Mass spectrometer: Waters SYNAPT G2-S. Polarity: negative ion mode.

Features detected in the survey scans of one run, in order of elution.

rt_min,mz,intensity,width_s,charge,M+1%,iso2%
9.71,838.671,2.2e2,37,-,-,-
9.79,306.919,5.2e2,24,-,-,-
9.79,516.804,5.2e2,37,-,-,-
9.79,798.718,5.0e2,40,-,-,-
9.79,358.848,3.6e2,69,-,-,-
9.79,554.859,2.4e2,50,-,-,-
9.79,832.744,2.4e2,28,-,-,-
9.85,212.911,7.9e2,24,-,-,-
9.85,558.803,5.2e2,57,-,-,-
9.85,323.167,4.3e2,82,-,-,-
9.85,730.729,3.7e2,65,-,-,-
9.85,294.183,2.6e2,32,-,-,-
9.85,824.803,2.2e2,42,-,-,-
9.93,200.858,1.1e3,138,-,-,-
9.93,772.786,7.3e2,57,-,-,-
9.93,328.809,7.3e2,69,-,-,-
9.93,377.272,5.6e2,53,-,-,-
9.93,184.863,4.7e2,73,-,-,-
9.93,812.676,3.7e2,36,-,-,-
9.93,610.727,3.5e2,40,-,-,-
9.93,390.789,3.1e2,40,-,-,-
9.93,834.668,2.6e2,40,-,-,-
9.93,254.811,2.1e2,15,-,-,-
9.98,254.905,8.2e2,230,-,-,-
9.98,784.676,5.7e2,69,-,-,-
9.98,694.776,4.9e2,89,-,-,-
9.98,431.192,4.8e2,44,-,-,-
9.98,492.811,4.6e2,62,-,-,-
9.98,646.766,4.0e2,94,-,-,-
9.98,476.838,3.9e2,182,-,-,-
10.04,846.722,6.0e2,94,-,-,-
10.04,474.840,5.4e2,92,-,-,-
10.04,798.709,5.4e2,17,-,-,-
10.04,321.210,4.6e2,121,-,-,-
10.04,826.653,4.5e2,45,-,-,-
10.04,828.664,4.2e2,70,-,-,-
10.04,644.756,4.0e2,49,-,-,-
10.04,256.902,3.7e2,210,-,-,-
10.04,442.806,3.7e2,105,-,-,-
10.04,187.098,3.6e2,28,-,-,-
10.04,762.760,3.6e2,89,-,-,-
10.04,265.938,3.5e2,45,-,-,-
10.04,126.933,2.4e2,60,-,-,-
10.04,764.765,1.7e2,49,-,-,-
10.12,342.878,7.8e2,33,-,-,-
10.12,244.976,6.7e2,17,-,-,-
10.12,142.944,2.6e2,45,-,-,-
10.12,650.701,1.7e2,45,-,-,-
10.12,296.963,1.5e2,57,-,-,-
10.18,532.793,5.9e2,24,-,-,-
10.18,129.929,4.7e2,80,-,-,-
10.18,732.731,2.9e2,73,-,-,-
10.18,748.704,2.0e2,93,-,-,-
10.26,384.934,1.1e3,122,-,-,-
10.26,632.714,4.7e2,69,-,-,-
10.26,458.867,4.1e2,105,-,-,-
10.26,758.674,3.5e2,37,-,-,-
10.26,115.949,2.5e2,65,-,-,-
10.26,173.926,2.3e2,40,-,-,-
10.26,789.773,2.3e2,32,-,-,-
10.26,830.749,2.1e2,82,-,-,-
10.26,771.700,2.1e2,85,-,-,-
10.32,406.853,7.0e2,102,-,-,-
10.32,380.836,6.7e2,53,-,-,-
10.32,296.871,6.3e2,109,-,-,-
10.32,626.787,5.9e2,150,-,-,-
10.32,486.866,5.1e2,90,-,-,-
10.32,628.784,3.9e2,78,-,-,-
10.32,632.729,3.4e2,25,-,-,-
10.32,209.079,3.3e2,162,-,-,-
10.32,832.668,2.5e2,37,-,-,-
10.32,648.705,2.4e2,49,-,-,-
10.40,830.662,5.6e2,49,-,-,-
10.40,401.910,3.6e2,25,-,-,-
10.40,249.965,3.4e2,80,-,-,-
10.40,610.815,3.3e2,150,-,-,-
10.40,389.159,3.2e2,28,-,-,-
10.40,756.817,2.9e2,105,-,-,-
10.40,812.726,1.9e2,32,-,-,-
10.40,802.642,1.8e2,24,-,-,-
10.46,810.682,9.8e2,89,-,-,-
10.46,726.722,8.6e2,105,-,-,-
10.46,644.760,5.5e2,227,-,-,-
10.46,722.768,5.5e2,48,-,-,-
10.46,706.805,5.5e2,65,-,-,-
10.46,686.731,5.4e2,25,-,-,-
10.46,402.907,4.6e2,147,-,-,-
10.46,237.944,4.6e2,147,-,-,-
10.46,324.889,4.6e2,80,-,-,-
10.46,716.690,3.6e2,69,-,-,-
10.46,816.697,3.6e2,85,-,-,-
10.46,718.692,2.6e2,48,-,-,-
10.46,705.806,2.1e2,45,-,-,-
10.46,740.750,2.1e2,40,-,-,-
10.52,738.747,9.0e2,57,-,-,-
10.52,821.712,6.0e2,89,-,-,-
10.52,548.766,5.1e2,69,-,-,-
10.52,560.799,4.9e2,125,-,-,-
10.52,542.827,4.5e2,102,-,-,-
10.52,800.721,3.9e2,122,-,-,-
10.52,844.619,3.0e2,62,-,-,-
10.52,194.924,3.0e2,122,-,-,-
10.52,130.957,2.7e2,41,-,-,-
10.52,622.842,2.5e2,85,-,-,-
10.60,101.934,8.3e2,142,-,-,-
10.60,158.939,7.6e2,134,-,-,-
10.60,228.884,6.8e2,28,-,-,-
10.60,798.716,4.3e2,33,-,-,-
10.60,608.720,3.4e2,33,-,-,-
10.60,814.685,3.3e2,81,-,-,-
10.60,756.724,3.3e2,45,-,-,-
10.60,485.873,2.9e2,60,-,-,-
10.60,786.661,2.9e2,52,-,-,-
10.60,779.732,1.8e2,24,-,-,-
10.60,848.640,1.8e2,73,-,-,-
10.65,826.660,6.1e2,78,-,-,-
10.65,340.863,5.7e2,105,-,-,-
10.65,125.929,5.6e2,154,-,-,-
10.65,712.744,4.9e2,44,-,-,-
10.65,422.832,4.6e2,35,-,-,-
10.65,796.714,4.4e2,53,-,-,-
10.65,839.687,4.1e2,52,-,-,-
10.65,746.702,3.8e2,130,-,-,-
10.65,137.036,2.5e2,32,-,-,-
10.65,382.839,2.5e2,33,-,-,-
10.65,137.024,2.2e2,32,-,-,-
10.65,664.744,2.1e2,40,-,-,-
10.73,311.200,5.1e2,32,-,-,-
10.73,486.871,4.4e2,53,-,-,-
10.73,508.781,3.3e2,28,-,-,-
10.73,328.899,3.1e2,25,-,-,-
10.73,174.935,2.5e2,40,-,-,-
10.73,604.776,2.0e2,50,-,-,-
10.79,102.957,1.2e3,260,-,-,-
10.79,824.714,5.2e2,32,-,-,-
10.79,170.944,4.1e2,24,-,-,-
10.79,604.867,3.0e2,60,-,-,-
10.79,782.735,2.6e2,41,-,-,-
10.79,142.996,2.4e2,45,-,-,-
10.79,802.652,1.9e2,28,-,-,-
10.87,344.876,3.8e2,203,-,-,-
10.87,632.729,3.3e2,33,-,-,-
10.87,517.820,3.1e2,117,-,-,-
10.87,298.876,3.1e2,48,-,-,-
10.87,246.038,3.0e2,122,-,-,-
10.87,685.740,2.9e2,60,-,-,-
10.87,317.950,2.5e2,110,-,-,-
10.93,323.169,2.7e2,20,-,-,-
10.99,338.866,8.9e2,187,-,-,-
10.99,490.813,7.7e2,98,-,-,-
10.99,534.784,4.5e2,53,-,-,-
10.99,844.634,4.1e2,85,-,-,-
10.99,824.687,2.5e2,57,-,-,-
10.99,798.698,2.1e2,17,-,-,-
10.99,586.790,2.1e2,32,-,-,-
10.99,688.736,1.5e2,28,-,-,-
11.07,616.744,1.1e3,28,1,15,-
11.07,602.775,7.8e2,62,-,-,-
11.07,492.813,4.2e2,158,-,-,-
11.07,716.677,4.2e2,64,-,-,-
11.07,433.860,3.8e2,57,-,-,-
11.07,142.929,3.4e2,185,-,-,-
11.07,585.808,3.3e2,97,-,-,-
11.07,594.752,2.2e2,32,-,-,-
11.07,360.849,1.7e2,48,-,-,-
11.13,826.656,7.5e2,77,-,-,-
11.13,790.762,6.5e2,138,-,-,-
11.13,772.693,3.5e2,57,-,-,-
11.13,662.731,2.9e2,61,-,-,-
11.13,692.681,2.7e2,73,-,-,-
11.13,839.660,2.7e2,21,-,-,-
11.21,770.696,8.1e2,73,-,-,-
11.21,758.671,6.2e2,28,-,-,-
11.21,753.726,4.9e2,82,-,-,-
11.21,377.159,4.6e2,17,-,-,-
11.21,408.849,3.5e2,48,-,-,-
11.21,730.719,3.0e2,175,-,-,-
11.21,823.714,2.7e2,138,-,-,-
11.21,774.633,2.1e2,40,-,-,-
11.26,576.772,5.7e2,133,-,-,-
11.26,425.256,5.2e2,52,-,-,-
11.26,618.740,4.2e2,25,-,-,-
11.26,118.930,3.8e2,40,-,-,-
11.26,569.833,3.7e2,138,-,-,-
11.26,263.960,3.6e2,68,-,-,-
11.26,832.745,2.3e2,17,-,-,-
11.34,574.775,9.0e2,215,-,-,-
11.34,183.012,7.6e2,68,-,-,-
11.34,250.145,3.8e2,210,-,-,-
11.34,281.911,2.7e2,80,-,-,-
11.34,795.714,2.0e2,53,-,-,-
11.34,137.966,1.6e2,45,-,-,-
11.40,760.667,4.8e2,113,-,-,-
11.40,592.746,4.7e2,65,-,-,-
11.40,848.717,4.0e2,150,-,-,-
11.40,755.732,2.8e2,60,-,-,-
11.40,615.061,2.5e2,20,-,-,-
11.40,580.783,2.0e2,20,-,-,-
11.40,634.717,1.8e2,32,-,-,-
11.46,366.867,7.7e2,162,-,-,-
